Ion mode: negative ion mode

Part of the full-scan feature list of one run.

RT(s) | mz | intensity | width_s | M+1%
1057 | 114.940 | 5.7e1 | 4 | -
1058 | 405.273 | 2.0e2 | 42 | -
1060 | 406.276 | 4.8e1 | 29 | -
1060 | 117.926 | 5.4e1 | 16 | -
1061 | 144.925 | 6.4e1 | 14 | -
1062 | 719.472 | 5.7e1 | 4 | 64
1062 | 697.493 | 2.8e2 | 5 | -
1063 | 699.500 | 5.5e1 | 3 | -
1066 | 199.854 | 6.2e1 | 6 | -
1067 | 805.635 | 9.7e1 | 6 | -
1067 | 465.347 | 5.2e1 | 9 | -
1069 | 146.904 | 3.9e2 | 2 | -
1069 | 104.911 | 3.0e2 | 2 | -
1069 | 114.941 | 2.8e2 | 2 | -
1069 | 699.630 | 1.9e2 | 2 | -
1069 | 145.935 | 1.0e2 | 4 | -
1069 | 157.934 | 9.9e1 | 2 | -
1069 | 921.495 | 8.9e1 | 4 | -
1070 | 180.864 | 6.8e2 | 2 | -
1070 | 178.867 | 5.5e2 | 2 | -
1070 | 182.863 | 5.0e2 | 2 | -
1070 | 136.873 | 4.3e2 | 2 | -
1070 | 138.871 | 3.4e2 | 4 | -
1070 | 687.616 | 9.1e1 | 3 | -
1070 | 535.685 | 7.5e1 | 2 | -
1070 | 172.834 | 5.3e2 | 3 | -
1070 | 168.838 | 4.1e2 | 3 | -
1070 | 176.833 | 7.6e1 | 3 | -
1071 | 174.834 | 1.4e2 | 5 | -
1071 | 115.922 | 8.9e1 | 4 | -
1072 | 127.873 | 1.3e2 | 7 | -
1072 | 134.895 | 1.9e2 | 2 | -
1073 | 201.806 | 2.8e2 | 3 | -
1073 | 241.798 | 1.2e2 | 3 | -
1073 | 158.850 | 1.0e2 | 3 | -
1073 | 304.714 | 8.1e1 | 2 | -
1073 | 269.744 | 7.8e1 | 3 | -
1073 | 196.816 | 6.2e1 | 2 | -
1073 | 166.838 | 5.9e1 | 3 | -
1073 | 162.838 | 7.4e2 | 3 | -
